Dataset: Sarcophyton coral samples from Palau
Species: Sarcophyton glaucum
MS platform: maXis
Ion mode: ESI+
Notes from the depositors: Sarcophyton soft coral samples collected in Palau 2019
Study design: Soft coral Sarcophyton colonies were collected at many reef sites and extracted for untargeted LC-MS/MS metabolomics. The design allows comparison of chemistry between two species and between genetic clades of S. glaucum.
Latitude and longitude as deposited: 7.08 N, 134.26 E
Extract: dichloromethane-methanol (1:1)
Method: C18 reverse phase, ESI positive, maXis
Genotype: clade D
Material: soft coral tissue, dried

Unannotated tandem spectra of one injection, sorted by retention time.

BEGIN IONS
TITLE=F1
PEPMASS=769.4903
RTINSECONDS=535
184.0506 46
185.0532 2
339.2808 2
493.2713 14
494.2754 4
517.2737 13
518.2781 4
625.5184 10
626.5233 7
627.5259 2
769.4897 100
END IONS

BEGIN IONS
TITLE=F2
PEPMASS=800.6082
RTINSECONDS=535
86.0605 1
95.0504 1
104.0742 17
105.0759 1
119.0540 1
131.0540 1
132.0726 7
133.0737 1
135.0889 1
157.0758 1
159.0907 1
161.1053 1
173.1053 1
178.0829 2
184.0507 19
185.0542 2
185.1098 1
241.1747 1
285.2074 1
333.2319 4
334.2352 1
355.1742 1
359.2512 1
472.3599 1
486.3476 1
544.3600 1
797.5458 1
797.6283 1
798.5427 1
798.5979 1
800.6074 100
END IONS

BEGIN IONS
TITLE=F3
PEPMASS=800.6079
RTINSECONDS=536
86.0619 1
104.0742 16
105.0784 1
132.0730 7
133.0744 1
178.0842 2
184.0512 17
185.0555 2
333.2308 1
472.3574 1
544.3705 1
797.5500 1
797.6516 1
798.5406 1
798.6017 1
800.6078 100
END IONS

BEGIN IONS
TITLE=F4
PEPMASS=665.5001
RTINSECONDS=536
101.9396 3
129.9733 14
147.9865 76
148.9910 3
283.0938 3
311.0890 5
327.2176 4
329.1013 20
330.1078 5
357.0980 18
358.1042 4
389.1257 13
500.4773 3
518.4933 3
538.5178 13
539.5163 4
540.4730 85
541.4762 35
542.4792 6
558.4845 88
559.4878 36
560.4902 7
665.5004 100
END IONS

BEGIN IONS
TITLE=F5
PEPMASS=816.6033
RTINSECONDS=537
104.0747 20
105.0775 1
132.0728 8
178.0847 1
184.0503 14
185.0542 1
361.2645 1
474.1650 1
491.2510 2
517.2745 6
518.2733 2
518.4918 1
524.1987 2
543.2890 2
569.3005 1
687.4873 2
798.5918 30
799.5959 19
800.5983 5
801.6097 1
813.5215 1
814.6359 2
816.6045 100
END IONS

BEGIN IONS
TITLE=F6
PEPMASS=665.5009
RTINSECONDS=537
129.9737 19
147.9869 90
148.9907 3
500.4736 4
538.5146 12
539.5169 3
540.4728 90
541.4752 35
542.4800 5
558.4838 95
559.4865 35
560.4919 6
665.5004 100
END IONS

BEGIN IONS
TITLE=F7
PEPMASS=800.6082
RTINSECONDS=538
86.0613 1
104.0740 14
105.0798 1
124.9699 1
132.0728 6
178.0845 1
184.0504 16
185.0530 1
472.3622 1
544.3558 1
797.5504 1
797.6212 1
798.5949 1
800.6078 100
END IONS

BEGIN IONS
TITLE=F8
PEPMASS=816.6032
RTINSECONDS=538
104.0741 16
132.0731 10
133.0768 1
178.0847 2
184.0503 11
474.1615 1
491.2599 3
517.2729 2
543.2911 1
560.3672 1
569.3107 4
570.3094 1
687.4819 2
688.4830 1
798.5914 30
799.5987 16
800.5970 5
813.5428 1
813.6252 1
814.5868 2
816.6023 100
END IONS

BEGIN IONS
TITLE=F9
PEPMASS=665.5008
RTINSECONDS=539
101.9377 3
129.9744 18
147.9866 88
327.2157 5
538.5162 12
540.4722 91
541.4767 32
542.4772 5
558.4841 100
559.4877 41
560.4948 7
665.5002 97
END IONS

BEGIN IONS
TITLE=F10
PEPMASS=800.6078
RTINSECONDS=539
104.0744 14
105.0771 1
132.0731 7
133.0742 1
178.0842 2
184.0502 22
185.0529 1
472.3577 1
544.3621 1
796.5073 1
797.5120 4
798.5279 1
798.6190 1
800.6071 100
END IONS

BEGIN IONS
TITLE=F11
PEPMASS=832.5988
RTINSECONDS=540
104.0743 31
132.0733 28
133.0758 5
147.9866 6
184.0505 21
276.1312 7
348.1540 10
472.3607 10
540.4710 6
544.3862 11
545.3888 4
558.4838 5
599.4297 4
624.4467 23
625.4506 11
664.4786 27
665.4964 35
666.4984 12
689.4921 5
704.5176 7
705.5168 14
706.4914 48
707.4941 22
746.5237 80
747.5259 41
748.5296 13
786.5559 22
787.5577 14
788.5628 4
814.5909 17
815.5846 9
816.6023 4
829.5661 4
829.6412 7
830.5829 6
832.5967 100
END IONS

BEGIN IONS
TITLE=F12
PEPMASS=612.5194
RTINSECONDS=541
84.9926 16
95.0510 2
97.0679 2
109.0691 2
111.0848 1
121.0710 1
123.0861 1
135.0886 1
144.0751 4
145.0784 1
153.1370 1
177.1403 5
178.1428 1
193.1392 1
195.1528 7
196.1566 1
239.2190 4
240.2222 1
257.2308 4
275.2439 1
295.1772 2
297.1921 24
298.1963 4
335.2477 1
355.1780 3
356.1850 1
356.2673 2
357.1922 1
609.4143 2
610.4182 1
610.5030 8
612.5190 100
END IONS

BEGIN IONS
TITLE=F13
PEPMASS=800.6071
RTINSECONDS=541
86.0609 1
104.0745 17
105.0785 1
132.0730 7
133.0770 1
178.0841 2
184.0507 22
185.0523 2
472.3579 1
544.3629 1
798.5479 1
798.6181 1
800.6073 100
END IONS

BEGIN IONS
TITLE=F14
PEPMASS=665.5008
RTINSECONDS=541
101.9384 3
129.9742 17
147.9865 86
327.2156 7
500.4816 5
538.5159 9
539.5180 3
540.4727 87
541.4750 33
542.4787 5
558.4830 98
559.4871 39
560.4895 8
665.4996 100
END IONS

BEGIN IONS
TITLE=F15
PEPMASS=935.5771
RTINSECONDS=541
262.2345 1
313.2588 1
328.1596 1
347.0904 1
518.4894 1
519.4948 1
539.2841 1
566.5488 1
587.2292 1
628.2698 1
639.2354 1
659.3617 6
659.4430 1
660.3649 2
663.1948 1
665.4997 1
679.3351 3
680.3381 1
687.4851 1
730.4060 1
744.4013 1
769.3828 1
773.5193 1
774.5091 1
787.4083 1
788.4202 1
879.5941 1
931.6414 1
932.8101 1
933.5466 1
933.6354 1
935.5764 100
END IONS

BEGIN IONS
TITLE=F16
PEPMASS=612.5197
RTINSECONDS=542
81.0339 1
83.0492 1
84.9929 18
95.0517 2
97.0678 2
107.0527 1
109.0692 1
111.0857 1
121.0710 2
123.0864 1
135.0887 1
144.0745 4
153.1379 1
171.0411 1
177.1401 6
178.1426 1
195.1524 8
196.1559 1
213.1655 1
239.2193 3
240.2228 1
257.2304 3
275.2418 1
295.1772 1
297.1927 23
298.1969 5
313.1667 1
331.1782 1
355.1778 8
356.1813 3
356.2705 2
357.1913 1
609.4102 1
610.4149 1
610.5057 3
612.5190 100
END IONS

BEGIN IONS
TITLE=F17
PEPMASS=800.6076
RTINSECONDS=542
86.0613 1
104.0743 18
105.0785 1
132.0729 7
133.0746 1
178.0845 2
184.0508 19
185.0540 2
544.3608 1
797.6296 1
798.6387 1
800.6079 100
END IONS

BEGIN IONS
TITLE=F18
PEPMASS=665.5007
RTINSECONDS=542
129.9740 15
147.9868 89
327.2176 5
356.1794 4
357.1829 4
500.4788 3
538.5182 11
539.5201 4
540.4722 86
541.4748 35
542.4789 5
558.4841 100
559.4862 38
560.4897 5
665.5005 95
END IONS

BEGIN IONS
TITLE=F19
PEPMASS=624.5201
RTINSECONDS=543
475.9883 3
477.9855 5
540.0033 13
558.0144 4
622.0291 100
624.5200 15
END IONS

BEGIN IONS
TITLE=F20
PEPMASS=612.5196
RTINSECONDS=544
81.0337 1
83.0496 1
84.9927 20
85.9960 1
95.0513 2
97.0665 1
107.0541 1
109.0689 1
111.0856 1
121.0713 2
123.0879 1
125.0660 1
135.0895 1
144.0749 4
153.1381 1
171.0408 1
177.1404 6
178.1435 1
195.1525 7
196.1561 1
239.2195 4
257.2309 4
258.2332 1
275.2448 1
295.1712 1
297.1922 25
298.1949 4
331.1797 1
355.1769 4
356.1797 1
356.2710 2
357.1938 1
609.4125 1
610.4158 2
610.5047 3
612.5192 100
END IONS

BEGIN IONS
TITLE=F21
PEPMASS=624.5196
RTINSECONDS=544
477.9854 5
540.0030 12
558.0142 4
622.0281 100
624.5195 14
END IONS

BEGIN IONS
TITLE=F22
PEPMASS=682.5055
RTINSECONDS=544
95.0501 12
119.0550 10
121.0344 10
131.0568 14
135.0900 10
145.0738 14
147.0508 16
149.0670 13
151.0845 12
157.0774 20
159.0891 20
163.0527 14
169.9725 15
173.1078 11
175.0881 12
175.1240 11
177.0665 19
189.0710 11
199.0918 10
199.1259 28
213.1454 37
217.1393 12
223.1297 15
239.0714 13
241.1422 26
242.1417 11
285.1686 11
297.1711 13
315.1800 17
333.1954 19
353.1971 12
355.1760 10
375.1070 11
679.4419 100
680.4417 52
680.5825 35
END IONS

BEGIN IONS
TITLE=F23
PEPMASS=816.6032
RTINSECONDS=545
104.0743 19
105.0771 1
132.0734 14
178.0859 1
184.0504 10
355.1813 1
361.2665 1
472.3565 2
687.4855 2
688.4960 1
745.4901 3
746.4941 1
759.5419 1
798.5928 30
799.5947 17
800.6017 6
813.5411 2
813.6183 1
814.5881 16
816.6028 100
END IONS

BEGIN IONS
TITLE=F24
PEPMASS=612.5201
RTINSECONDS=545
81.0340 1
83.0496 1
84.9926 17
95.0518 2
97.0670 1
107.0542 1
109.0695 2
111.0849 1
121.0719 2
123.0865 1
125.0666 1
144.0749 4
171.0422 1
177.1402 6
178.1428 1
195.1525 8
196.1565 1
239.2187 4
240.2227 1
257.2312 4
275.2438 1
297.1926 25
298.1971 6
355.1769 3
356.2686 2
357.1957 1
609.4125 2
610.4157 2
610.5054 2
612.5198 100
END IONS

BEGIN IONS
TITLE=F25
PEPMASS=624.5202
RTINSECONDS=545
475.9877 3
477.9846 4
540.0034 13
558.0138 4
622.0292 100
624.5195 16
END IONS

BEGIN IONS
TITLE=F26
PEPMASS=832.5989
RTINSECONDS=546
104.0741 37
132.0729 33
147.9855 8
184.0509 23
276.1293 9
309.2292 10
348.1570 10
403.1456 6
404.2227 6
472.3595 9
494.1893 6
540.4745 11
544.3774 17
545.3886 8
558.4878 6
584.4186 12
585.4250 6
624.4501 33
625.4529 20
626.4546 7
664.4837 8
665.4968 44
666.4608 46
667.4654 20
706.4891 98
707.4979 48
708.4969 11
746.5234 27
747.5281 14
814.5854 18
815.5856 10
828.6389 7
829.5543 7
829.6482 11
830.6536 5
832.6000 100
END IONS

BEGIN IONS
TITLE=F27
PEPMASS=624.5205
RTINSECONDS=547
357.1939 5
393.9622 3
475.9900 3
477.9852 5
540.0033 13
558.0153 4
622.0292 100
624.5195 14
END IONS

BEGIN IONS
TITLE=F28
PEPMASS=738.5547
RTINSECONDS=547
81.0335 5
95.0516 8
109.0692 13
123.0870 11
145.0729 5
184.0500 12
215.1618 6
231.1925 7
243.1939 32
244.1950 7
258.2057 6
260.2213 100
261.2234 21
263.2219 8
278.2326 25
280.2491 65
281.2517 10
344.2846 7
362.2942 6
376.3121 35
377.3143 9
394.3250 22
395.3268 8
494.4677 11
495.4730 5
510.4650 18
511.4682 6
522.4641 29
523.4691 16
540.4764 31
541.4786 14
542.4870 6
558.4872 44
559.4905 18
720.5430 8
738.5452 5
END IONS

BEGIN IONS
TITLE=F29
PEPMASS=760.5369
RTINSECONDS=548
157.0225 1
184.0512 6
213.9119 1
346.2620 1
349.1903 2
350.1900 1
480.2918 1
598.4822 2
599.4843 1
757.5040 1
757.5770 4
758.5765 2
760.5373 100
END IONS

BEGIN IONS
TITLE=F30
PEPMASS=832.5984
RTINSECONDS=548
104.0750 24
132.0729 30
184.0512 20
276.1286 12
348.1560 17
432.2563 5
456.1494 6
472.3596 11
474.1617 8
524.2061 6
540.4706 7
544.3836 17
558.4834 7
584.4166 11
624.4454 28
625.4508 11
626.4321 5
664.4816 6
665.4962 36
666.4592 66
667.4653 28
706.4935 100
707.4938 56
708.5015 12
746.5256 14
747.5229 7
760.5372 6
761.5418 22
762.5469 10
798.6011 5
814.5878 16
815.5993 10
829.5463 7
829.6422 15
830.6335 5
832.6007 80
END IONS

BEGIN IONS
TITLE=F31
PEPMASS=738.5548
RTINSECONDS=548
81.0337 9
95.0514 12
109.0683 11
123.0868 8
131.0571 7
145.0728 6
159.0904 6
184.0501 11
215.1602 9
231.1918 6
243.1929 32
244.1972 8
258.2054 8
260.2209 100
261.2248 18
263.2221 8
278.2339 28
280.2486 58
281.2510 13
309.2295 8
344.2842 8
362.2991 7
376.3112 34
377.3149 8
394.3239 17
494.4680 7
510.4636 15
511.4682 8
522.4646 23
523.4660 14
540.4766 30
541.4760 12
542.4863 6
558.4860 39
559.4907 16
720.5400 7
END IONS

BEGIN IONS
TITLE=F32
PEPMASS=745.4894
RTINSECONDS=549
84.9925 2
104.0749 1
147.0895 1
184.0506 27
185.0207 1
185.0554 1
211.1873 1
217.1739 1
309.2309 2
369.2921 1
428.3665 11
429.3715 4
469.2733 4
471.2919 1
493.2744 20
494.2761 8
495.2841 2
500.4766 1
509.1864 1
517.2791 2
518.4930 2
687.4905 3
743.4974 1
745.4896 100
END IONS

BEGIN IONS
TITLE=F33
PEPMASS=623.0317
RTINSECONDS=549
165.1391 7
207.1536 9
262.2369 6
289.9270 4
291.1424 8
331.9417 8
351.9496 6
353.9437 4
393.9629 16
413.9691 10
415.9646 10
455.9826 15
457.9760 4
475.9888 15
477.9847 26
478.9835 4
540.0023 82
541.0060 10
558.0154 22
623.0322 100
END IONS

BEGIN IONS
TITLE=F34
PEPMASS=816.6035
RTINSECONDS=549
104.0744 26
132.0732 13
178.0845 2
184.0503 15
472.3612 2
745.4872 3
798.5906 27
799.5964 19
800.6007 6
813.5343 2
814.5887 54
816.6036 100
END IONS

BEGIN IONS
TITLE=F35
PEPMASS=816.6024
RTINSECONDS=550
104.0744 33
105.0763 2
132.0739 14
133.0759 2
178.0835 2
184.0512 15
472.3672 2
745.4904 2
798.5895 24
799.5952 12
800.6013 4
814.5867 52
816.6021 100
END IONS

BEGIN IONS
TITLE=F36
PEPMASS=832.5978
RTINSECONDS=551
104.0742 34
132.0728 38
133.0753 6
147.9861 11
176.0686 7
184.0494 19
276.1306 16
290.1465 6
335.1508 7
348.1569 19
404.2246 6
472.3724 7
540.4675 11
544.3820 24
545.3863 12
558.4796 8
584.4178 12
624.4471 17
625.4604 12
626.4591 7
665.5005 26
666.4605 100
667.4638 37
668.4599 8
706.4901 84
707.4929 43
777.4976 6
788.5753 6
814.5886 18
815.5956 6
828.6353 9
829.5419 7
829.6506 15
830.5515 9
830.6467 9
832.5972 95
END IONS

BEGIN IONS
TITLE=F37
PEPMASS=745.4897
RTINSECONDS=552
84.9918 1
96.9964 1
145.0230 1
184.0502 20
185.0539 2
203.0328 1
239.2197 1
243.0661 1
313.2621 3
314.2650 1
369.2907 1
428.3673 8
429.3687 3
430.3741 1
475.3203 1
489.2415 8
490.2451 3
491.2528 1
493.2726 1
497.3043 18
498.3094 5
499.3137 1
500.4741 1
518.4866 1
687.4837 1
743.4818 1
743.5240 1
745.4890 100
END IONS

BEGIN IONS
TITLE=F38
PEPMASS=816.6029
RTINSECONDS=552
104.0742 29
132.0729 10
133.0760 2
178.0831 3
184.0503 14
499.3501 2
745.4885 12
746.4945 6
747.5021 2
798.5925 27
799.5980 16
800.5989 5
813.5469 3
814.5879 58
816.6035 100
END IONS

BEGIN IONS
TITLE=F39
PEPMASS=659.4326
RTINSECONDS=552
177.0636 3
262.2372 5
280.2453 4
355.1775 100
356.1809 23
357.1862 4
500.4791 19
501.4813 7
518.4905 20
519.4921 7
641.4371 10
642.4446 4
656.5451 23
657.4646 10
657.5502 12
659.4337 36
END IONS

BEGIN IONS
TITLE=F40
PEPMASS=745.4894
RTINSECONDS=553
184.0509 5
239.2201 1
243.0664 1
313.2615 2
314.2656 1
428.3649 2
429.3701 1
469.1152 1
475.3236 1
489.2414 8
490.2464 2
497.3046 18
498.3088 5
499.3098 1
745.4893 100
END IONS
